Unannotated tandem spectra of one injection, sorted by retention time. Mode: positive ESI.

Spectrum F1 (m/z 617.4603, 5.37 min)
strong (>30%): 617.4605
weak (<5%): 540.0022 615.4222 558.0176 477.9892 475.9937 614.4342 393.9687

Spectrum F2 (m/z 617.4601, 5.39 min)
strong (>30%): 617.4608
medium (5-30%): 540.0059
weak (<5%): 477.9884 558.0183 393.9724 615.4323 614.4324 331.9530 285.9544 269.9380 475.9984 415.9710 336.9435 455.9886 268.9900 288.9279 241.9383 352.9450 315.0961 317.1572 289.9453 540.0688 179.0659 533.0598 287.9409 413.9702 349.9622 343.2213

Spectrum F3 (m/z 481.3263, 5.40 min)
strong (>30%): 481.3284
medium (5-30%): 479.3304 479.3716
weak (<5%): 211.1022 424.7204 105.0634 117.0882 326.2657 301.1642 341.3047 421.3161 478.3689 174.1050 293.2526 463.3878 478.3149 95.0842 179.1113 245.2298 370.3420 429.2982 461.2973 219.0535 387.3159 397.3463 121.0991 301.2162 335.1814

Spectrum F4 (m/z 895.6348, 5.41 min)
strong (>30%): 895.6285
medium (5-30%): 551.3192 893.6188 893.5804 892.6023
weak (<5%): 892.5469 523.3455 552.3253 893.1334 892.6989 891.5577 875.5281 894.0485 293.2111 257.1999 460.3091 672.4440 893.5235 274.1426 336.2663 549.3306 603.5321 540.3692 164.9050 449.3097 291.2238 405.2640 427.3559

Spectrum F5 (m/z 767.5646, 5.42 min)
strong (>30%): 395.2782
medium (5-30%): 396.2851 764.5507 763.5591 765.5640 283.2650 765.4976 337.1034 397.2888 764.9877 457.2860
weak (<5%): 764.4327 255.2314 764.1489 765.6346 184.0765 365.1386 525.4595 333.1907 571.3890 351.2531 437.3481 256.2289 409.2361 424.2987 765.9492 133.0813 137.1142

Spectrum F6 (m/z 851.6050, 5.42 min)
strong (>30%): 851.6063 849.0823 848.5826
medium (5-30%): 849.5881 850.0861
weak (<5%): 483.3420 395.2703 281.2469 481.3266 849.6821 847.5952 155.0983 475.3433 205.1832 533.3173 297.2811 282.2429 849.0068 633.5646 309.2776 679.4588 849.3203 337.1092 265.1790 773.3551 193.0959 519.3619 289.1827

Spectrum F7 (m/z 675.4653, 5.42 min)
strong (>30%): 675.4665 365.1407
medium (5-30%): 673.4783 337.1071 672.4536 338.1086 366.1492 311.2958
weak (<5%): 671.9756 672.1132 89.0544 323.2354 275.2791 483.7452 199.0962 262.1093 635.3244 264.1704 395.2711 431.1436 600.8715 403.8132 210.1150 241.1222 166.1122 319.1463 669.0794 672.9078

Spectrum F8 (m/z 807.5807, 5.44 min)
strong (>30%): 807.5811
medium (5-30%): 804.5620 805.0605 805.5515
weak (<5%): 803.5286 365.1375 337.1026 309.2863 221.1416 805.9854 806.0391 454.3458 805.8322 147.1133 461.3279 769.5225 785.5636 804.8655 455.3243 149.0952 296.6774 432.3144 491.3351 101.0526 323.2538 380.2039 465.5547 804.9783

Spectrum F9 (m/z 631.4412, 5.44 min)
strong (>30%): 631.4390
medium (5-30%): 629.4359
weak (<5%): 117.0880 628.4447 166.1261 273.1870 309.2782 505.3407 440.3638 317.2041 628.4873 629.8887 448.2701 347.1440 621.4149 137.1053 371.0930 564.3714 365.1445 465.3838 541.2753 172.1023 261.1194 337.1096 614.4973 627.4003 177.1196 108.0829

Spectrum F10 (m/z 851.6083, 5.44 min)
strong (>30%): 851.6046 848.5831 849.0853 849.5842
medium (5-30%): 850.0927 337.1030 281.2468
weak (<5%): 847.6117 847.5425 770.0349 89.0522 282.2498 640.4002 491.3132 815.1057 357.1651 501.3274 137.1314 848.3940 589.4746 848.1302 125.0931 479.3571 535.4116 849.4839 463.3330 539.4246 211.0999

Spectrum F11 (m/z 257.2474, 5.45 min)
strong (>30%): 257.2487
medium (5-30%): 117.0888 139.1053 103.0697 95.0813 89.0531 85.0954
weak (<5%): 187.1702 165.1575 87.0419 111.1149 83.0846 173.1545 79.0517 97.0974 157.1147 186.1438 251.1220 84.0804 133.0834 136.1093 121.0836 153.1563 202.1798 125.0817 150.0974 109.0973 163.1586

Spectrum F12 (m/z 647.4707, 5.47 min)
strong (>30%): 647.4705 337.1051
medium (5-30%): 645.4463
weak (<5%): 644.4337 117.0871 338.1133 108.0831 645.9325 334.2329 121.0998 137.1050 627.4626 125.1021 141.0867 176.1322 626.4218 221.1172 265.1696 181.0873 434.7939 643.9518 195.1511 97.0619 175.1387 193.1114 348.1927 580.4609 166.1306

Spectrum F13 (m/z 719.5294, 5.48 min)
strong (>30%): 719.5284
weak (<5%): 717.5154 717.4500 337.1064 716.5074 137.1064 133.0875 716.4682 99.0794 309.2765 717.3665 207.1402 715.5063 302.2081 497.3296 350.6776 233.1745 157.1028 338.0872 81.0263 467.3049 173.1402 291.2213 312.2079 506.3458 102.0634 692.0744 215.1610

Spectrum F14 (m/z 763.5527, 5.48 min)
strong (>30%): 763.5566
medium (5-30%): 761.5394 761.4968 337.1060
weak (<5%): 338.1101 255.2360 392.3134 760.4960 233.1738 365.1394 277.1727 451.3242 759.5140 303.2266 747.6733 399.2837 117.0933 446.2345 452.3165 354.1967 411.3615 760.9551 471.3380 377.2252 382.0219 755.1379 437.2679 113.1265

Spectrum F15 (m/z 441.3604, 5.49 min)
strong (>30%): 441.3560
medium (5-30%): 439.3403 423.3632
weak (<5%): 405.3498 219.1737 217.1954 189.1616 205.1966 313.2554 231.2115 109.0970 269.2291 235.1694 313.2920 95.0814 424.3807 213.1606 424.3588 406.3480 425.3358 205.1562 241.1984 337.2920 219.2125 191.1389 161.1295 233.1947 345.2849

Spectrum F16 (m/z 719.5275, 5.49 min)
strong (>30%): 719.5287
weak (<5%): 717.5100 717.4565 716.4736 496.3255 406.3325 306.8675 646.4435 208.1299 595.6453 538.4528 283.2672 690.4556 112.0763 247.8290 715.9526 286.8590 380.2629 351.7283 394.2391 409.7578 438.2871 597.9153 604.3387 664.3880 685.4113 715.4957 186.1267

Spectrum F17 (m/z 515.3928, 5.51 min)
strong (>30%): 515.3926
medium (5-30%): 513.3544
weak (<5%): 477.3360 495.3554 199.1337 313.2798 455.3469 413.2655 513.4058 239.1367 372.2564 458.3347 310.1922 512.3193 195.0962 283.1601 429.2954 266.1807 191.1439 290.1844 181.0802 240.1645 349.1704 123.1134 125.0913 149.0566 253.0800 313.2436

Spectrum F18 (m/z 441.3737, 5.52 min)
strong (>30%): 439.3417
medium (5-30%): 423.3638 405.3546 424.3647 425.3419 187.1498 207.1783 201.1627 199.1530 406.3417 119.0806 235.1642 217.1971 191.1093 95.0821 327.2684 185.1302 215.0869 147.1152 423.3240 439.2509 121.0990 365.3077 205.1811 149.1279 297.2579
weak (<5%): 109.0949 135.1140

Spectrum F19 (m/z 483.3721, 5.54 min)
strong (>30%): 481.3512 483.3742
weak (<5%): 189.1075

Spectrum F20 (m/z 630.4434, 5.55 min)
strong (>30%): 627.4388 117.0890 628.4664 215.1451 186.1252 233.1724 622.4231 157.1030 175.1324 99.0752 505.3378 157.1213 244.1645
medium (5-30%): 447.2974 628.4176 613.4830 291.2115 425.3868 621.4165 81.0236 389.2596 235.1630 563.3882 331.2016 563.3629 149.0505 337.0977 371.1004

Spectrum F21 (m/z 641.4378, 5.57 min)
strong (>30%): 641.4380
medium (5-30%): 325.2006 639.3975 639.4650 117.0882 639.5089
weak (<5%): 638.3954 425.3773 638.6013 99.0761 337.0985 525.8500 305.1612 630.4478 639.5804 638.5092 273.1864 338.0999 409.2666 412.2784 228.8196 149.0947 175.1371 470.3276 206.1405 349.2701 469.3608 165.0855

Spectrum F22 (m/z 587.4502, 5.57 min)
strong (>30%): 587.4460
medium (5-30%): 585.4354 585.3845
weak (<5%): 175.1290 568.4962 109.0982 569.4937 261.1480 566.3948 584.3868 280.2625 144.0765 584.5539 200.1204 85.1042 237.2164 288.1418 585.5569 143.0873 247.2409 315.0363 155.0962 191.1820 243.1370 83.0812 203.1303 267.1389 295.2273

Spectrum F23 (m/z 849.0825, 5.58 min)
strong (>30%): 849.0820
medium (5-30%): 846.1040 846.6050 847.1060 281.2477
weak (<5%): 845.5740 847.4996 535.3923 770.0308 765.5327 537.3931 845.6595 770.5341 564.3677 846.2634 365.1380 551.2889 652.4514 833.1179 846.9223 265.1188 403.1884 468.4312 832.9064 846.0054 219.2102 846.2245 135.0959

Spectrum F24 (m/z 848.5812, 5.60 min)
strong (>30%): 848.5842
medium (5-30%): 846.1053 846.6028 281.2460
weak (<5%): 845.5719 282.2509 844.6343 769.5261 447.0646 845.8173 445.3692 589.4799 845.4783 421.2289 844.4912 341.3480 232.1228 188.0991 565.3937 844.5565 507.3738 336.7679 372.2320 426.3474 166.0870 168.1395 306.2117 413.3490

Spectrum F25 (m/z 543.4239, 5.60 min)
strong (>30%): 543.4238
medium (5-30%): 541.4048 541.3547
weak (<5%): 337.1053 123.1135 540.8749 243.1445 487.0630 143.0307 196.1217 127.1092 525.4174 305.1918 540.4139 314.2719 323.2192 360.2993 397.2373 250.2724 121.0634 138.0896 137.0826 267.2024 298.0340 353.3462 394.3951 540.3688 496.3008

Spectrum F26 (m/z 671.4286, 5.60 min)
strong (>30%): 671.4240
medium (5-30%): 669.4198 668.1262 667.4521 668.4581 311.2891 667.7712 669.6838 325.1942 669.4734 668.9161 419.2225 108.0823 667.3744 668.6832 163.0692 236.1501 668.6293 99.1170 479.1839 591.3569 669.5845 329.1892 225.1175 199.1217 215.0066 235.1630 665.0599

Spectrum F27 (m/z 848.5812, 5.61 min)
strong (>30%): 848.5794
medium (5-30%): 846.1027 846.6106 281.2462
weak (<5%): 845.5712 845.6439 844.6061 769.5355 337.0972 95.0824 770.0374 232.1237 531.3999 177.1117 333.1913 184.0683 393.2064 537.3406 845.0542 845.9081 330.2386 421.2491 509.3699 673.4292 113.1277 537.3894 589.4896 846.4691

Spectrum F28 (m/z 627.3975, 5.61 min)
strong (>30%): 627.4000 624.0319
medium (5-30%): 625.4600 625.4059 117.0853 439.3628 625.0378 311.2962 185.1168 624.9286 387.2357
weak (<5%): 115.0731 101.0888 297.2434 445.2735 624.4914 233.1735 262.1092 293.2091 386.2615 561.3641 186.1243 133.0811 542.0101 563.2744 210.1151 425.3203 573.7442

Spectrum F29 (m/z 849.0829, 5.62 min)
strong (>30%): 849.0823
medium (5-30%): 846.6064 846.1049 847.1009 281.2500
weak (<5%): 282.2506 845.5409 847.5541 847.4894 847.2037 337.1069 845.5848 531.3064 393.2075 845.4257 431.3120 331.1809 589.5010 413.3007 829.5114 228.1356 81.0664 188.1034 261.0995 365.1346 443.3036 603.4646 641.4408

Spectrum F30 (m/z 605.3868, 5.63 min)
strong (>30%): 605.3881
medium (5-30%): 411.3628 603.4457 311.2957 365.1328 603.3898 602.4268 312.2923 602.4827 261.1219 407.3088
weak (<5%): 397.2062 603.2163 603.4950 331.7099 483.3868 309.3095 602.9193 133.0807 144.0742 542.4020 285.1283 378.1073 602.3706 89.0495 311.1500 171.1371 267.1577

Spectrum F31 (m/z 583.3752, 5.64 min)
strong (>30%): 583.3741
medium (5-30%): 581.4196 581.3925 580.4323 581.3647 427.3783 581.4590 117.0869 558.0150
weak (<5%): 133.0842 211.1281 548.4069 580.3995 101.0549 267.1564 296.2682 478.3106 518.2955 110.0275 175.1455 521.4580 159.1397 347.2242 411.3080 530.8505 548.3801 580.9094 169.1192

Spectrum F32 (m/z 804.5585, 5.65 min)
strong (>30%): 804.5556
medium (5-30%): 802.0773 801.5904 801.5312 800.5867 309.2803 281.2476 802.5706
weak (<5%): 282.2468 365.1345 495.3500 337.1093 802.0140 545.8644 801.4576 281.1640 159.1375 357.3454 394.2499 802.8848 233.1257 310.2127 605.4490 802.9215 175.1357 575.8193 767.5043 146.0908

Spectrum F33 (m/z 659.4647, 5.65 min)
strong (>30%): 659.4724 657.4893 657.4482 117.0875 244.1648 351.2238 186.1245 467.3064 656.4767 108.0810 233.1743
medium (5-30%): 267.1710 496.3291 447.2968 175.1302 215.1438 437.2774 621.4294 389.2479 351.7165 273.1885 322.2014 286.1896 656.5263 383.2007 438.2850 400.2827 325.2210

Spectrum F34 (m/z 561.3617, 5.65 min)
strong (>30%): 561.3596
medium (5-30%): 559.3730 559.4173 558.4586 207.0873 550.3618 383.1121 97.0663 251.1252 311.3097 336.2349 541.3825 186.9945 231.1159 155.0602 427.3893 217.1676 408.8462 513.3421 319.1033 309.2583 245.1540 546.8582 127.0704 133.0855 341.2949 511.2457 547.4072

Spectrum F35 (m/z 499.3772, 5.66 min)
strong (>30%): 499.3783
medium (5-30%): 497.3747 496.3420
weak (<5%): 381.2783 497.3177 497.8307 141.1253 496.3998 428.3295 406.4383 242.0984 441.3348 479.3861 410.0527 413.3835 497.2569 147.1120 203.0370 387.2996 114.0885 172.1484 233.1832 335.2307 394.8745 468.0578 163.1450 207.2114 440.3203

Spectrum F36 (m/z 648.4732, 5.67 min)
strong (>30%): 337.1067 645.4894
medium (5-30%): 117.0879 646.4911 99.0764 108.0833 175.1344 137.1051 338.1070 166.1250 233.1721 195.1452 115.0704 309.2294 291.2209 646.0869 204.1520
weak (<5%): 171.1387 541.4041 151.1132 181.1207 367.2667 118.0957 425.3077 157.1131 95.0842 115.0495 224.1620

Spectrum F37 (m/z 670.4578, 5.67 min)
strong (>30%): 670.4529 667.4531
medium (5-30%): 667.7875 668.1277 668.4540
weak (<5%): 667.6461 171.1341 666.7744 117.0892 325.2082 233.1781 133.0859 175.1287 206.1455 311.3066 668.5017 668.9391 667.9585 157.0979 668.3895 668.8002 663.2546 667.3571 157.1186 302.7137 337.1165 411.2968 655.3884

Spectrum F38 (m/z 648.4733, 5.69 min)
strong (>30%): 337.1060 645.4896 233.1745 117.0873 646.4906 175.1314 137.1045
medium (5-30%): 108.0812 338.1076 115.0728 166.1293 99.0766 349.2596 195.1474 291.2166 101.0921 483.3528 87.0396 159.1339 204.1505 645.4318 484.3494 224.1740 177.1136 425.3193 119.0814
weak (<5%): 394.2307 97.0604

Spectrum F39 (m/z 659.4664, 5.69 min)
strong (>30%): 657.4918 186.1224 215.1432 505.3349 447.2969 438.2892 389.2536 117.0885 657.4488
medium (5-30%): 273.1853 99.0784 175.1297 656.4515 248.1663 409.2681 81.0265 157.1039 115.0688 331.2148 657.7699 157.1193 371.2434 380.2422 438.7944 428.7800 603.4146 267.1808 183.2128

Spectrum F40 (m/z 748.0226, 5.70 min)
strong (>30%): 748.0244 745.5416
medium (5-30%): 745.0451 745.1719
weak (<5%): 746.0462 283.2615 255.2305 89.0558 337.1052 746.4503 745.6064 745.4360 87.0406 744.5842 115.0729 746.1773 284.2593 744.8314 744.4888 101.0928 727.6442 256.2484 461.3291 373.7510 97.0610 268.1465 745.8378 731.4845

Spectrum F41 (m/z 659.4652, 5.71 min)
strong (>30%): 657.4855 186.1222 117.0880 115.0708 657.4366
medium (5-30%): 445.2743 185.1147 438.2874 215.1469 267.1774 379.2408 389.2441 99.0759 409.2614 157.1188 81.0274 447.2899 243.1512 657.3380 214.1344 175.1320 233.1746 438.7851 156.0943 244.1617 273.1884 496.8358 467.3076

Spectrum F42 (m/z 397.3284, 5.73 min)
strong (>30%): 397.3283
medium (5-30%): 395.3633
weak (<5%): 385.2294 149.1276 253.1925 381.3084 382.4103 147.1188 159.1120 176.9753 337.3286 120.0836 177.9917 227.1808 199.0777 295.1531 157.0983 303.3044 291.1244 307.0802 342.1576 268.0227 81.0657 145.0941 394.1790 169.0264 279.1579 155.1661

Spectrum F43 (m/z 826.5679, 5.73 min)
strong (>30%): 826.5676
medium (5-30%): 824.5923 281.2494 423.3096 824.0959 748.0272 823.5949
weak (<5%): 823.5066 747.5289 133.0858 282.2522 219.2100 265.1604 149.0917 311.2975 177.1125 378.2890 823.9306 124.1143 509.3656 792.9675 823.6616 825.0283 327.1942 321.1828 535.2812 814.6752 515.3867

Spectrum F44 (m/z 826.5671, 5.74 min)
strong (>30%): 826.5685
medium (5-30%): 824.5920 824.0991 281.2479
weak (<5%): 823.5587 747.5308 822.5598 365.1342 117.0900 824.5151 823.4589 407.3016 824.0144 337.0946 368.2121 282.2540 748.6968 259.8526 748.5172 748.0329 152.0988 283.2613 544.2610 613.4120 823.6771 89.0559 247.1614 731.0415

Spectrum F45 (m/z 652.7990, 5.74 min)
strong (>30%): 337.1045
medium (5-30%): 217.1051 338.1092 117.0888 166.1263 175.1309 108.0811 215.1474 650.4413 195.8011 195.1501 389.2523 186.1223 115.0712 157.1185 649.4417 99.0769 137.1063 83.0823
weak (<5%): 651.1503 349.2592 505.3354 233.1735 177.1070 101.0916 650.9020 185.1151 87.0390

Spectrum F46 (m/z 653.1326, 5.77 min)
strong (>30%): 337.1057
medium (5-30%): 166.1260 338.1116 137.1039 175.1311 108.0835 651.4775 233.1766 186.1227 99.0770 115.0709 117.0858 195.1457 157.1205 215.1474 485.3607
weak (<5%): 157.1011 87.0388 195.8041 651.4376 651.4156 185.1170 505.3345 389.2502 234.1813 214.1369 159.1353 244.1711

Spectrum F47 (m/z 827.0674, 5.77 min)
strong (>30%): 827.0704
medium (5-30%): 824.5971 281.2450 824.0888 825.0981
weak (<5%): 825.5571 365.1381 825.0403 282.2525 133.0839 747.5225 823.6278 411.3651 748.0249 823.5500 234.1760 211.1304 89.0547 137.0950 799.5761 781.9122 265.1664 137.1260 708.4514 757.5259 299.7360 443.3823 298.0474

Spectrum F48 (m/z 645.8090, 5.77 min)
strong (>30%): 117.0876 175.1316 643.4597 137.1044 337.1070 108.0818 87.0404 166.1257 233.1800
medium (5-30%): 99.0777 643.9636 115.0699 291.2135 195.1467 267.2371 642.7604 101.0908 643.5889 81.0631 118.0936 643.0906 204.1497 643.3655 224.1658 507.3491 484.3500 81.0264 135.0764

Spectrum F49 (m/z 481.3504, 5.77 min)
strong (>30%): 479.3504 481.3547
medium (5-30%): 149.1317
weak (<5%): 237.1068 421.3015 463.3921 267.2647 273.1921 443.3474 460.3698 203.1805 311.2598 421.2272 177.0665 478.3564 333.2314 462.4024 263.2012 465.3575 167.1770 441.3340 478.2721 109.0966 177.1677 337.0763 105.0295 195.1033 233.1711

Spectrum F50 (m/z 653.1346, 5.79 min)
strong (>30%): 337.1051
medium (5-30%): 338.1093 117.0867 166.1270 108.0817 137.1039 175.1343 215.1440 233.1723 651.4880 311.2965 505.3328 651.5374 621.4127 101.0925 81.0261 563.3770
weak (<5%): 293.7020 651.4476 447.2934 195.8049 254.1812 389.2500 339.1181 650.4716 244.1667 195.1456 398.7808

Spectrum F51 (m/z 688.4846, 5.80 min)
strong (>30%): 186.1224 117.0873 686.4464 215.1431 686.9523 175.1316 273.1903 244.1669 233.1727 563.3728 302.2077 157.0997
medium (5-30%): 505.3358 157.1191 159.1381 685.5000 101.0913 389.2545 387.2391 679.4626 115.0680 204.1565 448.2924 291.2191 390.2523 680.4518 273.1632 447.2967

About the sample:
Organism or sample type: Homo sapiens
Instrument: maXis
Clinical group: healthy
Material: skin
Title: DrugMetabolism
Keywords: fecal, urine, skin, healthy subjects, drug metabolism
